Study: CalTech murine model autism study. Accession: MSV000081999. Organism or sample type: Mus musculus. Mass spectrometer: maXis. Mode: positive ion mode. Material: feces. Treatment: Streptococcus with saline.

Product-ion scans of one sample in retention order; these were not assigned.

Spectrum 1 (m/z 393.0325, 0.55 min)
113.0335(70)
149.0210(70)
151.0454(72)
156.9803(295)
174.9898(613)
193.0016(551)
194.0069(88)
211.0084(113)
223.0397(64)
233.0701(68)
265.0526(74)
275.0072(717)
275.0437(172)
293.0175(1000)
293.0533(100)
332.9891(68)
347.1786(66)
391.1779(78)

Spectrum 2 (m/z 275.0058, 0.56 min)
112.0740(175)
121.0253(115)
138.9712(127)
156.9797(131)
164.1096(198)
165.0086(131)
174.9916(543)
176.1075(123)
181.1017(131)
193.0013(1000)
194.0120(151)
211.0105(500)
256.1263(135)
257.0303(135)
257.0523(135)
257.1114(246)
259.0920(131)
275.0055(456)

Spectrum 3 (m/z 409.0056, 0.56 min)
144.9568(261)
162.9691(478)
172.9511(203)
190.9629(695)
201.0567(159)
207.9629(345)
228.9789(265)
230.9786(221)
231.0803(292)
290.9783(974)
291.0326(292)
306.9893(274)
308.9896(1000)
309.9951(217)
310.9847(190)
325.9917(274)
365.0635(217)
365.0861(186)

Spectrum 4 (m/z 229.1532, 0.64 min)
101.0264(69)
131.9731(73)
142.0544(59)
142.0844(132)
149.9611(71)
151.0898(69)
154.0471(59)
159.9679(79)
182.0452(116)
185.9994(89)
191.0360(83)
198.2522(71)
204.9656(114)
205.0049(63)
211.1040(63)
225.0382(61)
225.1028(67)
229.1545(1000)

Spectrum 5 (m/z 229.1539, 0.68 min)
122.0210(55)
127.0335(47)
142.0883(57)
149.0576(47)
156.0497(83)
158.0919(49)
159.9658(73)
171.0858(47)
171.1230(47)
174.0566(55)
177.0432(69)
183.1058(49)
184.0932(49)
197.0761(47)
206.0062(47)
210.0760(77)
218.0543(69)
229.1556(1000)

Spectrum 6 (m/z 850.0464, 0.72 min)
185.9585(36)
319.9324(78)
369.0818(37)
460.9758(34)
543.9557(97)
552.0000(38)
675.9753(60)
693.9875(52)
764.1844(37)
807.1149(42)
807.8516(53)
807.9232(59)
807.9977(1000)
808.0762(65)
808.9352(53)
809.0078(149)
810.0093(85)
850.0571(264)

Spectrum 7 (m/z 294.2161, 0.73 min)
85.0267(90)
99.0933(118)
130.0612(75)
147.1166(84)
152.0576(90)
181.0955(109)
206.1203(112)
207.1189(121)
210.0513(106)
216.9760(81)
220.1061(90)
228.0276(71)
231.1108(68)
261.2163(78)
272.1514(87)
276.1454(317)
277.1924(130)
294.2132(1000)

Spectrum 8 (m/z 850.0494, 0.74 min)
203.0837(49)
245.9356(67)
359.9412(60)
361.0518(45)
377.0446(66)
558.6256(50)
563.9820(61)
656.0048(45)
675.9826(149)
677.0068(47)
677.9592(47)
693.9839(74)
735.4507(56)
807.8779(50)
808.0005(1000)
809.0032(198)
810.0055(52)
850.0504(424)

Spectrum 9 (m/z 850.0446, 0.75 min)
216.9580(50)
244.0317(47)
254.9684(44)
317.9398(69)
391.9347(56)
431.9437(44)
451.9477(47)
543.9703(60)
563.9597(50)
583.9866(48)
655.9125(56)
675.9879(145)
695.9904(45)
706.4611(45)
807.8474(94)
808.0005(1000)
809.0057(133)
850.0385(297)

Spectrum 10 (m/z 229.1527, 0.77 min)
109.0492(102)
117.0744(74)
137.9612(52)
142.0883(123)
143.0039(50)
149.0585(63)
159.9698(97)
161.0712(52)
163.0171(56)
177.9906(50)
182.0427(56)
182.1323(71)
183.0773(91)
185.9879(61)
210.0835(78)
213.0541(95)
216.0502(61)
229.1544(1000)

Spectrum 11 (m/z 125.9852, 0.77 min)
84.9599(1000)
102.9671(103)
120.9624(103)
120.9730(103)

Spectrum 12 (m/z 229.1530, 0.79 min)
86.0975(53)
97.9690(53)
100.0749(164)
125.0296(86)
129.0605(66)
138.0317(61)
139.0378(68)
142.0814(83)
158.1154(78)
159.9691(104)
163.9400(68)
171.0694(61)
182.0367(58)
184.1042(56)
190.1804(66)
195.0582(66)
204.9836(68)
229.1533(1000)

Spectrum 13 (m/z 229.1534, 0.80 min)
87.0258(88)
138.0366(59)
141.0610(59)
141.9599(104)
142.0559(59)
142.0816(90)
149.9871(63)
159.9687(101)
163.9371(117)
175.0400(63)
182.0445(54)
188.9618(56)
195.0453(54)
204.9581(83)
210.0768(104)
212.0052(52)
213.1771(72)
229.1530(1000)

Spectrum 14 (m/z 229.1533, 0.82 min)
114.0657(195)
131.9754(127)
138.0387(97)
140.9908(144)
142.0854(131)
152.0633(106)
153.9604(131)
171.1511(123)
182.0850(102)
184.1061(97)
198.0086(106)
198.0620(153)
198.1397(89)
199.9523(110)
208.0295(140)
210.0774(97)
212.1241(93)
229.1532(1000)

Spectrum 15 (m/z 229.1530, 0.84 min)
113.9656(104)
124.0290(120)
127.0882(148)
137.0614(120)
138.0594(112)
142.0871(92)
156.0626(96)
164.9794(92)
168.0314(84)
181.0168(108)
185.0460(132)
186.9496(88)
192.1152(128)
210.0434(100)
211.2572(120)
212.1065(92)
212.9201(120)
229.1517(1000)

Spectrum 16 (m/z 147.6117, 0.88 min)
84.9598(66)
107.0477(1000)
112.1096(154)
121.0639(229)
124.0153(66)
128.9490(66)
129.1360(331)
130.0710(87)
130.0880(130)
136.0378(90)
136.9489(90)
139.0948(42)

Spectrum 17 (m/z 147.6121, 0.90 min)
75.0899(43)
84.0804(43)
102.9715(126)
107.0486(1000)
112.1102(77)
118.9345(72)
130.0841(103)
130.1431(80)
134.8810(120)
138.9943(72)

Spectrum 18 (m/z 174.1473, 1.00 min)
87.0986(109)
90.9063(65)
110.0046(97)
127.0404(85)
128.0173(113)
139.0357(177)
149.9976(117)
150.0198(129)
157.0801(52)
174.1499(1000)

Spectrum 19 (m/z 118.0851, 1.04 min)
85.9854(125)
100.1133(133)
118.0834(1000)

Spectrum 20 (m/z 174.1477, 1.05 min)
86.0964(67)
131.9291(58)
133.9247(64)
136.1156(52)
144.0138(52)
146.0299(52)
147.9847(67)
155.0715(116)
156.1379(88)
162.0069(67)
171.0141(82)
174.1470(1000)

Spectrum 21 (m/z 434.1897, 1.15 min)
86.0584(61)
105.0421(37)
114.0658(37)
127.0868(113)
169.0978(73)
173.1055(50)
198.1569(55)
201.0699(101)
203.0849(62)
231.1277(107)
249.0925(49)
250.1391(38)
272.1050(40)
289.1688(59)
317.1099(45)
431.2119(51)
432.2012(72)
434.1880(1000)

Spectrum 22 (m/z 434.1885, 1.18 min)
142.1202(28)
159.0570(36)
169.0957(100)
201.0709(44)
231.1379(49)
232.1324(26)
257.1920(39)
267.1847(27)
289.1677(44)
323.1537(44)
389.0774(24)
392.1743(43)
416.1729(28)
417.1518(35)
431.2130(36)
432.1452(41)
432.2144(109)
434.1872(1000)

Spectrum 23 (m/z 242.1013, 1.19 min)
102.0575(207)
112.0430(136)
114.0917(197)
123.0184(127)
127.0301(146)
177.0761(136)
195.1283(113)
220.1191(155)
223.0999(122)
223.1215(141)
224.0580(193)
224.0906(193)
225.0560(117)
225.0996(174)
226.1402(127)
232.0580(197)
233.0250(155)
242.0985(1000)

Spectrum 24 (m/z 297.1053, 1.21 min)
134.0830(172)
152.0137(172)
166.0727(226)
178.0801(149)
191.0841(149)
192.1185(195)
203.0777(158)
227.1115(213)
232.0927(181)
244.0960(172)
249.1222(163)
250.1258(181)
252.0873(172)
262.1069(172)
277.0999(176)
290.8353(185)
295.1301(303)
297.1064(1000)

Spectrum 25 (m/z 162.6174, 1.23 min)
100.0747(174)
101.0591(50)
111.0103(50)
112.1121(101)
126.9556(55)
129.1398(63)
136.0753(27)
137.0585(1000)
140.0865(52)
146.1621(203)
150.0800(27)
154.1006(65)

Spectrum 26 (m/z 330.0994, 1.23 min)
116.0684(106)
130.0877(88)
132.0770(72)
148.0710(78)
162.0147(129)
167.0689(66)
190.0091(88)
194.0831(78)
197.1391(70)
223.0416(1000)
224.0438(145)
255.0933(67)
310.1309(142)
312.0850(274)
315.1642(81)
320.0870(75)
328.1497(306)
330.0967(138)

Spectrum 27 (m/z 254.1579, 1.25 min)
98.0334(422)
136.0430(409)
137.0393(422)
137.1060(374)
149.0499(409)
153.0547(964)
155.0824(385)
177.0544(482)
184.9887(409)
189.0730(385)
194.1279(795)
195.0611(783)
195.1099(1000)
208.0604(398)
231.7615(409)
235.1265(831)
236.0789(409)
244.1208(458)

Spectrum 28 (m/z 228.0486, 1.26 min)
110.0555(65)
116.0692(161)
132.1035(69)
133.0313(192)
139.0365(138)
146.0930(63)
148.0596(71)
154.0529(118)
156.0617(153)
167.0747(78)
182.0453(113)
182.1179(79)
183.0828(62)
183.1106(81)
209.0766(88)
209.1077(104)
212.0948(139)
228.0515(1000)

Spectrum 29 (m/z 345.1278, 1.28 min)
120.0785(66)
153.1043(65)
156.0766(83)
203.0871(81)
247.1259(81)
259.1147(133)
283.1323(67)
284.1153(77)
302.1233(108)
319.8388(65)
325.1008(93)
327.1217(167)
328.1146(91)
343.1011(119)
343.1532(166)
343.1911(140)
343.2286(111)
345.1305(1000)

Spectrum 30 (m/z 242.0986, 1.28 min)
84.0798(523)
123.0490(569)
127.0457(923)
137.0578(908)
152.0952(615)
163.0838(677)
178.0469(769)
183.0967(539)
195.0827(554)
199.0730(908)
206.0398(923)
207.0983(723)
223.0526(892)
223.1046(1000)
225.7823(569)
226.0674(646)
226.1513(984)
233.0330(615)

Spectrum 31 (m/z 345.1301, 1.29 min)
150.0528(84)
152.0545(75)
156.0785(87)
169.0509(83)
190.0877(70)
213.1220(82)
219.0644(66)
231.0751(99)
232.1083(70)
257.1000(122)
284.1118(65)
302.1269(126)
327.1187(171)
335.0904(75)
343.1451(80)
343.1971(91)
343.2336(80)
345.1285(1000)

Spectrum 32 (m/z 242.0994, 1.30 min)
84.0791(154)
114.1404(128)
126.0559(139)
130.0867(165)
134.9362(177)
160.0368(184)
165.1049(139)
166.0654(162)
171.0823(117)
179.0892(154)
180.0794(128)
203.0210(184)
206.0482(165)
207.1078(120)
213.0776(120)
224.0548(158)
225.1167(128)
242.1033(1000)

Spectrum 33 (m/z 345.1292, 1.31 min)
112.0758(60)
114.0655(64)
116.0688(50)
132.0433(67)
138.0540(53)
151.0569(90)
156.0763(55)
170.0575(52)
195.1123(50)
199.1464(51)
210.0787(50)
227.0951(63)
302.1208(65)
327.1245(131)
328.1227(52)
343.1312(111)
343.1864(139)
345.1306(1000)

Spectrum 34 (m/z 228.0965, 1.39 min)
110.0611(321)
116.0678(1000)
119.1134(349)
139.0376(368)
141.0677(453)
154.0590(792)
155.1151(340)
158.0724(377)
162.0595(321)
167.0725(585)
182.0824(349)
182.1278(632)
184.0639(538)
191.0711(377)
191.1113(755)
211.1098(415)
220.1326(462)
225.0972(462)

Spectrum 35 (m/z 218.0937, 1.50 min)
110.1206(94)
114.1065(77)
120.0806(122)
148.0756(133)
152.1109(122)
171.1184(77)
172.1386(155)
177.1088(94)
184.0185(108)
188.1077(80)
194.0988(80)
200.0971(110)
201.0129(77)
202.0878(102)
205.0327(110)
205.0922(86)
216.0377(83)
218.0933(1000)

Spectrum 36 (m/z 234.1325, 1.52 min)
84.0806(96)
90.0545(131)
95.0487(67)
109.0639(133)
117.0633(100)
131.0710(69)
143.0710(71)
159.0207(64)
167.0354(89)
184.0377(100)
188.0684(73)
198.1147(135)
216.0228(84)
216.1217(102)
222.7726(71)
230.0671(73)
230.1041(78)
234.1306(1000)

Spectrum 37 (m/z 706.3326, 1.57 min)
213.1223(982)
214.1236(156)
216.0852(147)
235.1090(247)
269.0943(186)
281.1178(161)
327.0997(254)
348.1973(215)
382.1741(299)
412.1864(166)
440.1924(304)
458.1957(195)
476.2078(150)
494.2163(181)
688.3289(172)
689.3363(202)
704.2966(156)
706.3318(1000)

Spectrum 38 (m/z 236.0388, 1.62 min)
82.0724(116)
116.0522(134)
134.0593(119)
135.9991(125)
144.0464(179)
148.0398(134)
162.0527(1000)
163.0591(158)
190.0488(131)
198.0168(158)
209.9959(116)
212.0165(378)
217.0752(241)
217.9902(116)
218.0715(119)
221.0247(417)
233.9806(125)
236.0356(238)

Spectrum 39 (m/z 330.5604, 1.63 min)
123.0538(55)
144.0445(56)
162.0545(1000)
163.0608(64)
174.0200(62)
190.0483(251)
202.0218(66)
208.0591(332)
210.0423(104)
220.0280(52)
228.0491(72)
236.0388(47)
238.0347(127)
256.0498(65)
264.0166(158)
282.0276(522)
283.0255(57)
300.0363(154)

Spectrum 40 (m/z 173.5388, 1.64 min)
101.0592(78)
113.9591(80)
116.0457(80)
122.0199(89)
137.0153(141)
145.0487(132)
147.0978(69)
148.0376(494)
149.0428(78)
156.1012(75)
156.1402(80)
157.0986(66)
161.0123(1000)
162.0289(388)
169.0735(80)
170.0131(652)
171.0408(66)
171.0769(83)

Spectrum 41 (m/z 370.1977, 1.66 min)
95.0184(57)
110.0696(90)
163.1255(56)
170.0620(54)
179.0782(54)
192.1129(57)
195.1062(85)
237.1224(56)
253.1164(70)
324.1967(122)
325.2108(67)
326.1689(59)
355.1568(73)
361.1535(73)
368.1371(116)
368.1608(152)
368.2415(74)
370.1951(1000)

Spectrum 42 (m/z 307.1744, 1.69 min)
101.8813(66)
112.0848(173)
131.0923(62)
136.1134(61)
146.0265(141)
181.0926(56)
214.0950(63)
239.0809(62)
239.1088(65)
262.2732(63)
263.0422(69)
271.1176(61)
288.0854(82)
289.0986(93)
291.0801(86)
305.1384(124)
305.1791(58)
307.1745(1000)

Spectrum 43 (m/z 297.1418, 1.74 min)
110.0714(303)
121.0120(173)
131.0472(260)
162.0908(184)
183.0701(351)
209.0682(189)
216.0607(205)
219.0824(173)
233.0102(184)
251.1425(324)
252.1576(168)
259.1763(168)
260.0868(222)
268.0219(184)
278.1368(195)
284.0711(243)
295.1200(265)
297.1408(1000)

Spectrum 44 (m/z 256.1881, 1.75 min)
86.0960(214)
123.0424(199)
140.0690(117)
150.0536(96)
163.1261(105)
165.0484(94)
177.0744(88)
206.0843(99)
209.1241(82)
213.1243(99)
220.1670(114)
221.1638(108)
232.1173(137)
238.1790(155)
239.0882(129)
246.0908(114)
246.1466(94)
256.1897(1000)

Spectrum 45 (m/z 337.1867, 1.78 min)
112.0831(149)
120.0823(92)
137.0581(156)
155.0646(111)
163.0440(95)
164.0726(128)
165.0910(100)
192.0951(97)
197.1247(137)
200.0854(121)
205.0856(173)
214.1150(104)
239.1465(109)
246.1521(109)
247.1755(114)
257.1082(100)
335.2126(178)
337.1879(1000)

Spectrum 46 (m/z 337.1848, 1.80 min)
112.0835(379)
114.0652(230)
121.0740(140)
144.0802(275)
150.0522(137)
178.0719(125)
220.1279(140)
247.1179(209)
291.1095(125)
317.1259(134)
317.1519(221)
319.1611(140)
320.1082(161)
321.2031(143)
335.1248(140)
335.1636(155)
335.1942(137)
337.1862(1000)

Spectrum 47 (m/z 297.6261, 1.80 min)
116.1187(493)
126.0680(468)
129.1070(520)
162.1007(805)
164.0869(493)
170.0876(779)
180.1027(1000)
181.1075(507)
182.1287(559)
184.1118(507)
193.0739(442)
195.0850(689)
220.1163(533)
233.1133(455)
238.0383(493)
254.0932(740)
260.1004(598)
285.0693(624)

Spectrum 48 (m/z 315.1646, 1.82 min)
114.0647(1000)
115.0673(104)
126.0533(42)
130.0509(71)
149.0602(106)
166.0591(101)
181.0973(60)
234.1194(55)
249.1139(42)
253.1095(43)
270.1876(65)
271.1969(46)
279.1075(60)
296.0840(65)
297.1538(49)
306.1976(60)
313.1412(137)
315.1660(836)

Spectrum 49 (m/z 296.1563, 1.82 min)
102.0524(260)
150.0940(315)
161.0954(268)
166.1199(291)
175.0378(567)
180.1000(1000)
202.1225(315)
207.0652(811)
208.0657(260)
221.1089(354)
230.1943(260)
252.1317(307)
274.0616(283)
275.9808(307)
276.1013(283)
277.1538(449)
284.0510(370)
285.0817(323)

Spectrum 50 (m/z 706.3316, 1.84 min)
114.0958(148)
149.0802(141)
213.1209(975)
245.1014(157)
280.1310(145)
281.0965(173)
394.2006(201)
410.1699(226)
412.1846(220)
430.2006(141)
440.1839(242)
441.1951(239)
652.2986(164)
688.3228(362)
703.2991(148)
703.3481(179)
704.1854(141)
706.3339(1000)

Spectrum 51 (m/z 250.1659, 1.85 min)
107.0481(1000)
129.1413(229)
149.0573(105)
152.0985(143)
154.1329(135)
155.0831(117)
161.0691(150)
175.0530(105)
197.0041(120)
206.1193(323)
220.0879(120)
222.1519(147)
226.1404(173)
227.0804(105)
227.1166(158)
231.1471(158)
234.0585(105)
236.0670(147)

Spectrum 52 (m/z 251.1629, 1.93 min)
93.0648(145)
104.0329(192)
106.0681(252)
107.0480(226)
121.0620(141)
131.0837(137)
147.1175(175)
151.1025(158)
155.1178(226)
187.1486(218)
203.1380(137)
207.1414(171)
215.1379(150)
227.1012(342)
231.2057(410)
241.0818(145)
245.8146(158)
251.1661(1000)

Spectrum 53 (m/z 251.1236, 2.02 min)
107.0476(46)
156.0749(46)
159.1215(44)
163.0401(59)
166.0965(49)
172.0293(57)
179.0671(64)
203.0717(47)
207.0683(44)
221.1042(59)
223.0178(84)
224.0659(61)
231.1413(64)
233.1134(115)
238.0921(44)
241.0648(51)
241.1434(49)
251.1245(1000)

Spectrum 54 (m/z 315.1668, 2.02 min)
114.0423(74)
114.0644(1000)
115.0546(93)
115.0678(95)
137.0563(99)
149.0592(167)
158.1159(101)
166.0646(78)
204.0977(78)
226.0416(76)
251.1560(76)
268.1232(128)
269.1477(123)
271.1161(93)
284.0393(107)
285.1023(119)
298.1366(78)
315.1680(375)

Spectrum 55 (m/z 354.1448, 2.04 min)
86.0956(203)
129.1036(187)
130.0642(184)
132.0663(174)
134.0553(171)
150.0541(262)
159.0922(180)
205.0893(151)
224.0955(177)
225.0839(305)
275.1159(177)
281.1349(328)
292.1530(295)
294.1322(154)
295.1414(167)
310.1584(167)
334.1519(177)
354.1403(1000)

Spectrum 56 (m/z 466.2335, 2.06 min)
86.0947(150)
149.1015(147)
167.0674(156)
184.0779(180)
190.0908(201)
218.0497(171)
244.0921(133)
245.0610(142)
293.0796(180)
321.0710(295)
376.1667(136)
378.1309(301)
424.1504(139)
459.1841(168)
464.1603(201)
464.2393(189)
464.2632(171)
466.2344(1000)

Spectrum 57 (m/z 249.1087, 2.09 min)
86.0978(33)
118.0837(15)
119.0914(17)
124.0759(17)
129.0684(16)
161.0491(16)
164.0787(15)
165.0711(20)
167.0556(16)
174.0923(15)
180.1059(20)
189.0919(15)
227.0585(24)
230.2056(25)
231.1091(20)
232.9303(15)
239.1403(19)
249.1085(1000)

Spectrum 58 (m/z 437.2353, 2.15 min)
120.0817(57)
131.0882(39)
149.0616(38)
173.0934(50)
185.0962(44)
233.0866(40)
242.1131(32)
322.2144(36)
362.1323(29)
372.1279(47)
372.9756(29)
394.2047(36)
395.1720(36)
427.1828(42)
435.1696(112)
435.2336(71)
435.4835(29)
437.2378(1000)

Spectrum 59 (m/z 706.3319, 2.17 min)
200.0892(199)
213.1211(1000)
235.1072(426)
269.0950(242)
281.1108(221)
297.0919(320)
299.1081(335)
327.0999(354)
382.1786(275)
394.1724(281)
410.1771(190)
412.1847(248)
440.1849(254)
476.1933(221)
494.2182(196)
495.2198(193)
652.3085(205)
706.3364(964)

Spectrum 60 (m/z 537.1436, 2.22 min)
110.0696(214)
137.0587(224)
164.0603(286)
203.9996(238)
205.0170(462)
217.1199(233)
241.0395(476)
268.0867(281)
293.1135(352)
295.1726(219)
332.1547(262)
371.0766(419)
389.0942(1000)
453.6607(238)
534.1946(419)
535.1796(219)
535.2058(276)
535.2375(343)
